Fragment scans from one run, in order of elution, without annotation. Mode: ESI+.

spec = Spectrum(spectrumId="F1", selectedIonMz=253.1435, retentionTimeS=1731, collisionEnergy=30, mzs=[193.124, 210.146, 84.012, 137.097, 217.900, 178.140, 220.880], intensities=[1000, 956, 929, 912, 909, 737, 737])

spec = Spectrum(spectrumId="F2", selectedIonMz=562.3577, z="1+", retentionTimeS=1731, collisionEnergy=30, mzs=[88.112, 113.963, 62.081, 123.080, 120.887], intensities=[1000, 630, 625, 614, 602])

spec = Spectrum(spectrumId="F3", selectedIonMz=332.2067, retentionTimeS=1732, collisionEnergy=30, mzs=[314.781, 169.085, 97.065, 301.372, 123.118, 332.209, 160.886], intensities=[1000, 975, 844, 834, 822, 790, 773])

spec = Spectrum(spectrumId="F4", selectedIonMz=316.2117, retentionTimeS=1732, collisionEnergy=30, mzs=[111.044, 316.209, 227.619, 109.226, 277.094, 194.616, 76.149], intensities=[1000, 910, 889, 821, 821, 792, 786])

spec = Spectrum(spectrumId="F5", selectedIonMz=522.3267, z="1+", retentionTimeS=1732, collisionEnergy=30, mzs=[88.112, 102.127, 64.997, 159.205, 510.925, 59.081], intensities=[1000, 772, 683, 624, 617, 601])

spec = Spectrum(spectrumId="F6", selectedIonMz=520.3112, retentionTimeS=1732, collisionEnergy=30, mzs=[88.112, 184.508, 194.655, 454.626], intensities=[1000, 718, 704, 686])

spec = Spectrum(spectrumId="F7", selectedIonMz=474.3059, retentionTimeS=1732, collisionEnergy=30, mzs=[88.112, 59.061, 371.864, 102.127, 371.029, 90.874], intensities=[1000, 505, 482, 480, 458, 405])

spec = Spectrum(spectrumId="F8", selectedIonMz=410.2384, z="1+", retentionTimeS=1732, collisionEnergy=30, mzs=[56.757, 305.220, 141.326, 57.521], intensities=[1000, 928, 891, 750])

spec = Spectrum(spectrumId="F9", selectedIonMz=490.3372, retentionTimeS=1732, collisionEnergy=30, mzs=[88.112, 59.060, 124.050, 99.044, 395.356, 139.074, 252.896], intensities=[1000, 376, 367, 360, 305, 286, 280])

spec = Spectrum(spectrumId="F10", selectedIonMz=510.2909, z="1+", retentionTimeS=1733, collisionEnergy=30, mzs=[69.361, 286.210, 88.112, 126.438, 493.846, 54.260, 169.561], intensities=[1000, 984, 959, 902, 825, 797, 797])

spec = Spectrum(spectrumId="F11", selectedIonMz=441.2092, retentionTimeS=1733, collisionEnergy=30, mzs=[83.965, 152.857, 393.240, 89.964], intensities=[1000, 989, 950, 862])

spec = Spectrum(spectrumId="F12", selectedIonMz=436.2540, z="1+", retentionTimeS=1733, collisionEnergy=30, mzs=[74.096, 138.562, 51.928, 127.720, 57.816, 73.687, 53.135, 113.060, 66.458], intensities=[1000, 709, 705, 678, 673, 662, 659, 646, 628])

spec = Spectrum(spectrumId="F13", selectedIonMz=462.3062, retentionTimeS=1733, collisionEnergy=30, mzs=[88.112, 97.064, 99.044, 178.544, 78.385], intensities=[1000, 817, 559, 443, 419])

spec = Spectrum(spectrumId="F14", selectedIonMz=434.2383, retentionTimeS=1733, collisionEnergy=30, mzs=[88.112, 74.096, 197.614], intensities=[1000, 792, 455])

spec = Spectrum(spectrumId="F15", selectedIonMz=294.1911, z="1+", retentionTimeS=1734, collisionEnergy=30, mzs=[246.072, 66.936, 78.629, 221.118, 93.230, 60.470], intensities=[1000, 969, 945, 930, 875, 753])

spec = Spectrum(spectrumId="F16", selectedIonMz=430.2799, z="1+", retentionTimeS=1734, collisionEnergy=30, mzs=[88.112, 426.494, 54.522, 279.434], intensities=[1000, 382, 361, 357])

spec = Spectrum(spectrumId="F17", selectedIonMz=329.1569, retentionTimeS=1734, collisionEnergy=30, mzs=[106.029, 201.825, 248.739, 53.927, 103.907, 70.066], intensities=[1000, 876, 874, 853, 838, 811])

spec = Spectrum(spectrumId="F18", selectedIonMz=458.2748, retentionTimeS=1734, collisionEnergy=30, mzs=[88.112, 167.800, 370.271, 165.052, 74.096, 71.094], intensities=[1000, 478, 425, 383, 347, 343])

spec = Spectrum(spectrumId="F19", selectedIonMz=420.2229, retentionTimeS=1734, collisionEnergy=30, mzs=[228.871, 233.173, 412.739, 93.061, 70.054, 99.044], intensities=[1000, 933, 928, 868, 837, 796])

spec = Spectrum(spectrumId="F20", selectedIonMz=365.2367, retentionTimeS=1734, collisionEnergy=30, mzs=[170.657, 50.003, 91.503, 78.726, 215.430, 153.273, 224.168], intensities=[1000, 957, 951, 926, 864, 859, 815])

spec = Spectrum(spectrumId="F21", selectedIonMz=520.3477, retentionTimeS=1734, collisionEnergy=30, mzs=[88.112, 341.655, 97.065, 104.993, 219.119, 139.088, 275.891], intensities=[1000, 753, 731, 720, 679, 674, 619])

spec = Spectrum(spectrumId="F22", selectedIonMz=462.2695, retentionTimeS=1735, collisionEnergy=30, mzs=[88.112, 97.065, 99.044, 102.128, 113.060, 188.893, 110.082, 58.892, 65.999], intensities=[1000, 744, 665, 510, 487, 427, 425, 423, 410])

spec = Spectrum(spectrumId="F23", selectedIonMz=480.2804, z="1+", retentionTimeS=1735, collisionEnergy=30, mzs=[417.862, 172.975, 105.131, 449.695], intensities=[1000, 976, 928, 923])

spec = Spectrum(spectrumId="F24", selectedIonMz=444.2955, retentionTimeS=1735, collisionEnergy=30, mzs=[123.080, 88.112, 157.860, 191.940], intensities=[1000, 983, 897, 845])

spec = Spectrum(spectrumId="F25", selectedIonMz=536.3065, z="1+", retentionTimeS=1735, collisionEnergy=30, mzs=[176.770, 120.124, 66.146, 344.606, 220.538, 66.579, 107.167, 162.695], intensities=[1000, 917, 894, 880, 819, 816, 804, 751])

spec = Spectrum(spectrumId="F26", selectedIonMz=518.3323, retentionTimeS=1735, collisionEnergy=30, mzs=[59.060, 99.044, 107.658, 226.838, 90.234, 111.837, 61.764, 162.352], intensities=[1000, 959, 926, 890, 860, 849, 814, 757])

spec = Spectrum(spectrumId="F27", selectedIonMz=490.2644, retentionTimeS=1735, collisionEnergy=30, mzs=[88.112, 74.097, 334.173, 62.959, 422.082, 158.205, 131.055], intensities=[1000, 303, 295, 286, 282, 276, 268])

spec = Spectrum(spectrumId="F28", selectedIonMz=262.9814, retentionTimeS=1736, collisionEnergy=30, mzs=[104.992, 113.060, 203.177, 196.954], intensities=[1000, 208, 155, 153])

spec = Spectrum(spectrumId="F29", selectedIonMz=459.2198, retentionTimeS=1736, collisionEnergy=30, mzs=[59.060, 123.041, 90.028, 67.906], intensities=[1000, 549, 475, 441])

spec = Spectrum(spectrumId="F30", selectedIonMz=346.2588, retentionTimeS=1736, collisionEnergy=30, mzs=[116.023, 88.112, 113.060, 59.061, 109.065], intensities=[1000, 979, 943, 792, 787])

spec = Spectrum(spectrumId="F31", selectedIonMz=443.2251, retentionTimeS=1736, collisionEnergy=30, mzs=[59.061, 143.088, 164.697, 174.291, 134.740, 55.848, 102.091], intensities=[1000, 875, 842, 803, 784, 757, 725])

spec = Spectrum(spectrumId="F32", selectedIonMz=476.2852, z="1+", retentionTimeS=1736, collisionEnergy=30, mzs=[265.673, 74.097, 94.498, 153.482, 280.250, 355.345, 88.364], intensities=[1000, 997, 961, 900, 845, 844, 818])

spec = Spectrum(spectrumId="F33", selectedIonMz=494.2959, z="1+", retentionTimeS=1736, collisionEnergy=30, mzs=[81.056, 99.043, 66.038, 310.260, 80.982, 158.197], intensities=[1000, 720, 678, 662, 602, 568])

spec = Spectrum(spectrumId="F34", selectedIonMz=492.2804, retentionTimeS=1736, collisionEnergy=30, mzs=[88.112, 274.612, 93.864, 83.826, 153.901], intensities=[1000, 665, 628, 626, 605])

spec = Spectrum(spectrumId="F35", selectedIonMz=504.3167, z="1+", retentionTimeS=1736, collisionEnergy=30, mzs=[88.112, 59.060, 143.070, 240.729, 422.232, 123.080], intensities=[1000, 482, 456, 423, 402, 369])

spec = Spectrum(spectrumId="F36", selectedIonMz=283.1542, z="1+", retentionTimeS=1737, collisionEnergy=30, mzs=[104.992, 56.206, 151.045, 100.121], intensities=[1000, 510, 480, 452])

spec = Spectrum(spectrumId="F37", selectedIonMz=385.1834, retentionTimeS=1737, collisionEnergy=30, mzs=[97.064, 123.042, 88.112, 51.980, 135.934], intensities=[1000, 809, 597, 533, 507])

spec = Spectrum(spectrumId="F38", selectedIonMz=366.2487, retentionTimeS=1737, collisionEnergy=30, mzs=[97.065, 81.733, 136.760, 245.575, 60.875, 61.890, 61.150, 52.676, 94.692, 101.789, 284.221, 69.108], intensities=[1000, 909, 893, 862, 858, 856, 838, 819, 800, 799, 759, 732])

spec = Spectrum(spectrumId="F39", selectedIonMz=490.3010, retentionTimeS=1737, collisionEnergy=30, mzs=[88.112, 59.060, 279.130, 77.980, 318.348], intensities=[1000, 363, 281, 270, 268])

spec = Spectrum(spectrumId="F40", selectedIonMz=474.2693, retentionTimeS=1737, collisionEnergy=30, mzs=[88.112, 72.260, 145.784, 84.136], intensities=[1000, 522, 497, 454])

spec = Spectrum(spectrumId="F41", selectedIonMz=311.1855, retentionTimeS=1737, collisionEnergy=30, mzs=[221.006, 227.509, 81.367, 60.474], intensities=[1000, 987, 926, 866])

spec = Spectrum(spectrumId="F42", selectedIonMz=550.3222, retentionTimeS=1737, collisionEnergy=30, mzs=[116.992, 98.055, 135.849, 388.966], intensities=[1000, 931, 912, 899])

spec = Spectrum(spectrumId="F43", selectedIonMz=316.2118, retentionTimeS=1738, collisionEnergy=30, mzs=[111.044, 316.214, 153.090, 113.060, 98.021, 138.870], intensities=[1000, 899, 627, 619, 580, 579])

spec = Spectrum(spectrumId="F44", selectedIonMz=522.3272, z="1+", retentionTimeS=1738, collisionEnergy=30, mzs=[88.112, 214.011, 97.065, 94.966, 142.893], intensities=[1000, 625, 595, 584, 563])

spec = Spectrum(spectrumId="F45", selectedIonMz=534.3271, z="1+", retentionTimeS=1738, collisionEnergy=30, mzs=[59.060, 88.112, 475.703, 155.046], intensities=[1000, 983, 750, 623])

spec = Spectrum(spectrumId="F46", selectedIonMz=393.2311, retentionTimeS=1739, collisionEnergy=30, mzs=[141.091, 59.541, 98.966], intensities=[1000, 722, 651])

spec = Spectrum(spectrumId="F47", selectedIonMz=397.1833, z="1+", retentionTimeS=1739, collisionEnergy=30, mzs=[364.281, 163.843, 315.300, 386.965], intensities=[1000, 921, 909, 828])

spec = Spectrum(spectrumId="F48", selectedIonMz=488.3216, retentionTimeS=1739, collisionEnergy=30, mzs=[88.112, 472.431, 97.065, 148.166, 64.010], intensities=[1000, 507, 413, 372, 368])

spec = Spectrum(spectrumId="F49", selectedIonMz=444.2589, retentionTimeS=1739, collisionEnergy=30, mzs=[88.112, 115.848, 168.927, 104.096, 68.921], intensities=[1000, 331, 282, 280, 279])

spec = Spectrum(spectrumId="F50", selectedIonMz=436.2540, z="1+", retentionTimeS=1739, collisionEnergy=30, mzs=[74.097, 97.065, 81.661, 224.592, 69.821, 105.152, 70.423], intensities=[1000, 630, 607, 535, 511, 479, 468])

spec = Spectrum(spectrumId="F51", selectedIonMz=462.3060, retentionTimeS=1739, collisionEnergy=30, mzs=[88.112, 102.127, 97.065, 99.044, 388.477, 281.719, 165.935], intensities=[1000, 994, 930, 789, 604, 558, 519])

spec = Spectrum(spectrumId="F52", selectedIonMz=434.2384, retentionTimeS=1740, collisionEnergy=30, mzs=[88.112, 74.096, 97.065, 112.068, 333.910], intensities=[1000, 902, 494, 437, 384])

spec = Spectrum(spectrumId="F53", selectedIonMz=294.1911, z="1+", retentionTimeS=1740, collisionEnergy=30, mzs=[66.695, 250.313, 111.752, 62.664, 107.560, 74.989], intensities=[1000, 953, 944, 924, 869, 868])

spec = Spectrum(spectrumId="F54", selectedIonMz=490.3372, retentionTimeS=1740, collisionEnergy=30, mzs=[88.112, 59.061, 356.006, 205.198, 123.080, 465.678, 189.810, 329.688], intensities=[1000, 607, 469, 430, 423, 423, 414, 389])

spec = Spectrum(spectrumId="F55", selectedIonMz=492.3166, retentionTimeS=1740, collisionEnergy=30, mzs=[59.060, 88.112, 109.065, 123.081, 99.044, 272.789], intensities=[1000, 908, 805, 792, 691, 636])

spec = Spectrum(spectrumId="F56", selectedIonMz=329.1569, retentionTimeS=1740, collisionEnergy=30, mzs=[132.302, 329.157, 123.041, 204.627], intensities=[1000, 981, 936, 914])

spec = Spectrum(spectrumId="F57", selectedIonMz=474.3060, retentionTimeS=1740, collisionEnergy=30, mzs=[88.112, 123.081, 55.432, 103.174], intensities=[1000, 750, 652, 649])

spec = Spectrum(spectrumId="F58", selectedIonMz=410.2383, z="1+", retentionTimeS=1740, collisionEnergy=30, mzs=[98.010, 116.872], intensities=[1000, 936])

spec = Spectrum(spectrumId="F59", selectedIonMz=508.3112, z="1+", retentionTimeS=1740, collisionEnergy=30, mzs=[97.065, 88.112, 114.062, 373.079, 110.881], intensities=[1000, 927, 681, 665, 635])

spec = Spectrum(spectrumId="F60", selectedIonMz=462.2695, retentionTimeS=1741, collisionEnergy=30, mzs=[88.112, 169.086, 101.059, 99.044, 398.841, 109.101, 218.121], intensities=[1000, 664, 587, 545, 516, 447, 413])

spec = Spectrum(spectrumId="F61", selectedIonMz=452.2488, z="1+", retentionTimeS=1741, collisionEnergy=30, mzs=[99.043, 98.792, 64.716, 52.533, 342.816, 67.522, 186.974, 53.195, 181.504, 395.502, 192.272], intensities=[1000, 918, 785, 748, 729, 642, 638, 597, 596, 594, 589])

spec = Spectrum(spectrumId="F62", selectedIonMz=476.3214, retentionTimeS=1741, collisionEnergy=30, mzs=[123.081, 59.060, 115.075, 99.043, 202.246, 136.876], intensities=[1000, 577, 528, 508, 498, 464])

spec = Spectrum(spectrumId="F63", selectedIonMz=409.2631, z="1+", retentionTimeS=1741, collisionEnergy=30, mzs=[88.684, 96.638, 123.464, 98.038, 277.021, 52.208], intensities=[1000, 935, 918, 912, 884, 861])

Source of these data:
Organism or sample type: Caenorhabditis elegans
Mass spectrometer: Thermo Orbitrap ID-X Tribrid
Study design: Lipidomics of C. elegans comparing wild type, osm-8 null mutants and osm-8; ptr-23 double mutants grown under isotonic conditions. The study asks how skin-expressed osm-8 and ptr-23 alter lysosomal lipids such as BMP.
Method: positive mode lipidomics, C18
Material: whole worms (day 1 adults)
Genotype: wild type
Time: day 1 adult
Medium: NGM plates with OP50, 51 mM NaCl
Project: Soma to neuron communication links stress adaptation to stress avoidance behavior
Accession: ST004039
